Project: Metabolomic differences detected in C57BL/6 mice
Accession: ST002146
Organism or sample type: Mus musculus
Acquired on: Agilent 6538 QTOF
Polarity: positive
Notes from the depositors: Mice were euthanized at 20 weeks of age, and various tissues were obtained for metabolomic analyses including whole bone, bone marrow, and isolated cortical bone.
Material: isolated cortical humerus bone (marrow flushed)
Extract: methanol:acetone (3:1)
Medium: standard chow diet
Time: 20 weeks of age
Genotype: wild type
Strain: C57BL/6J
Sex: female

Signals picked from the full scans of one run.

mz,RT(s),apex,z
240.235,374,1.6e3,-
116.069,375,2.8e3,-
396.737,375,2.2e3,-
176.141,375,1.6e3,-
438.289,375,1.2e3,-
440.301,376,1.6e3,-
592.256,376,1.5e3,-
240.241,376,1.5e3,-
169.983,376,1.4e3,-
572.283,376,1.4e3,-
441.806,376,1.2e3,-
220.064,378,7.2e3,-
546.279,378,6.4e3,2
147.087,378,6.2e3,-
550.326,378,1.7e3,-
256.818,378,1.6e3,-
535.811,379,6.2e3,2
113.068,379,6.2e3,-
141.933,379,3.6e3,-
174.143,379,2.5e3,-
143.958,379,1.7e3,-
813.534,379,1.6e3,-
791.554,379,1.5e3,-
133.072,379,1.4e3,-
931.521,379,1.4e3,-
427.292,380,8.8e3,-
853.574,380,7.0e3,1
159.073,380,6.3e3,-
217.103,380,4.0e3,-
427.788,380,3.9e3,-
875.555,380,2.5e3,1
839.591,380,2.1e3,-
851.552,380,1.6e3,-
177.019,380,1.6e3,-
112.050,380,1.5e3,-
130.958,380,1.3e3,-
582.227,380,1.2e3,-
886.537,380,1.1e3,-
548.288,382,5.3e3,1
570.272,382,3.9e3,1
420.297,382,2.8e3,-
341.299,382,1.8e3,-
426.279,382,1.3e3,-
137.962,383,8.5e3,-
110.067,383,1.9e3,-
254.866,383,1.8e3,-
245.095,383,1.5e3,-
413.268,383,1.5e3,-
109.081,383,1.4e3,-
498.278,384,2.1e3,-
295.147,384,1.8e3,-
215.119,384,1.6e3,-
349.176,384,1.5e3,-
174.952,384,1.1e3,-
151.935,386,1.4e3,-
162.939,386,1.1e3,-
138.965,387,1.9e3,-
215.124,387,1.4e3,-
216.918,387,1.2e3,-
623.308,389,3.3e3,-
141.134,389,2.3e3,-
584.318,389,1.8e3,-
120.907,390,8.4e3,-
107.965,390,8.1e3,-
128.960,390,5.7e3,-
116.947,390,2.0e3,-
645.292,390,1.1e3,-
557.825,391,8.7e3,2
568.289,391,5.6e3,-
186.105,391,5.3e3,-
230.092,391,4.5e3,-
210.013,391,3.2e3,-
792.543,391,1.5e3,-
130.954,391,1.3e3,-
252.075,391,1.2e3,-
907.584,393,3.0e3,1
885.608,393,1.7e3,-
917.608,393,1.6e3,-
129.929,393,1.6e3,-
614.621,393,1.5e3,-
108.910,393,1.4e3,-
103.127,393,1.3e3,-
456.822,394,5.0e3,-
841.133,394,4.2e3,2
920.631,394,3.5e3,1
406.334,394,3.1e3,-
612.596,394,2.9e3,-
198.125,394,2.3e3,-
485.259,394,2.2e3,-
829.703,394,2.1e3,-
836.162,394,2.1e3,-
484.256,394,2.1e3,-
963.519,394,2.0e3,-
953.578,394,1.9e3,-
961.522,394,1.7e3,-
673.520,394,1.7e3,-
1221.979,394,1.6e3,-
111.113,394,1.5e3,-
964.540,394,1.5e3,-
935.585,394,1.3e3,-
172.952,394,1.3e3,-
934.593,394,1.3e3,-
823.654,395,7.0e3,1
851.633,395,7.0e3,1
799.657,395,6.8e3,1
418.324,395,6.7e3,2
417.315,395,5.4e3,-
903.566,395,5.0e3,1
186.100,395,4.8e3,-
865.646,395,4.7e3,1
428.299,395,4.2e3,2
849.617,395,4.0e3,1
455.819,395,3.9e3,-
392.337,395,3.8e3,-
397.326,395,3.7e3,-
853.647,395,3.7e3,1
840.127,395,3.5e3,-
807.623,395,3.2e3,-
891.598,395,3.2e3,1
895.628,395,3.1e3,1
480.247,395,2.8e3,-
821.639,395,2.8e3,-
715.566,395,2.7e3,-
913.598,395,2.7e3,1
420.290,395,2.7e3,-
918.613,395,2.5e3,1
687.537,395,2.4e3,-
911.582,395,2.3e3,1
922.647,395,2.2e3,-
901.560,395,2.1e3,-
869.599,395,2.0e3,-
888.623,395,1.8e3,-
486.264,395,1.8e3,-
930.578,395,1.6e3,-
432.795,395,1.6e3,-
965.524,395,1.6e3,1
356.289,395,1.6e3,-
910.580,395,1.3e3,-
227.158,395,1.2e3,-
421.289,397,8.5e3,-
773.643,397,5.5e3,-
442.808,397,4.9e3,2
441.806,397,4.0e3,2
412.286,397,3.9e3,2
423.290,397,3.3e3,-
893.619,397,3.3e3,-
894.616,397,3.2e3,-
437.809,397,2.8e3,-
952.572,397,1.4e3,-
951.561,397,1.3e3,-
728.565,398,7.8e3,-
707.588,398,6.3e3,-
467.355,398,3.9e3,-
353.295,398,3.6e3,-
408.278,398,3.4e3,-
409.276,398,2.4e3,-
405.318,398,2.3e3,-
877.552,398,2.0e3,-
394.261,399,8.1e3,-
729.579,399,6.2e3,-
407.273,399,3.4e3,-
414.775,399,3.1e3,2
139.984,399,2.4e3,-
279.078,399,2.0e3,-
767.590,399,2.0e3,-
788.094,399,1.7e3,-
366.137,401,7.1e3,1
454.342,401,4.8e3,-
718.583,401,4.2e3,-
906.670,401,4.0e3,1
928.650,401,3.1e3,1
116.102,401,2.2e3,-
567.294,401,1.3e3,-
502.494,402,8.5e3,-
372.238,402,7.6e3,1
803.487,402,6.8e3,1
383.780,402,6.2e3,-
265.269,402,5.4e3,-
447.327,402,4.2e3,-
354.768,402,3.6e3,-
723.533,402,3.6e3,-
426.193,402,3.3e3,-
430.208,402,3.0e3,-
771.546,402,2.5e3,-
868.480,402,2.4e3,-
239.234,402,2.2e3,-
844.491,402,2.1e3,-
377.288,402,2.0e3,-
799.480,402,1.9e3,-
138.965,402,1.9e3,-
344.158,402,1.8e3,-
772.560,402,1.8e3,-
861.522,402,1.8e3,1
402.759,402,1.7e3,-
344.784,402,1.7e3,-
851.422,402,1.7e3,-
401.762,404,8.8e3,2
795.463,404,7.3e3,-
579.838,404,6.7e3,1
381.753,404,6.4e3,-
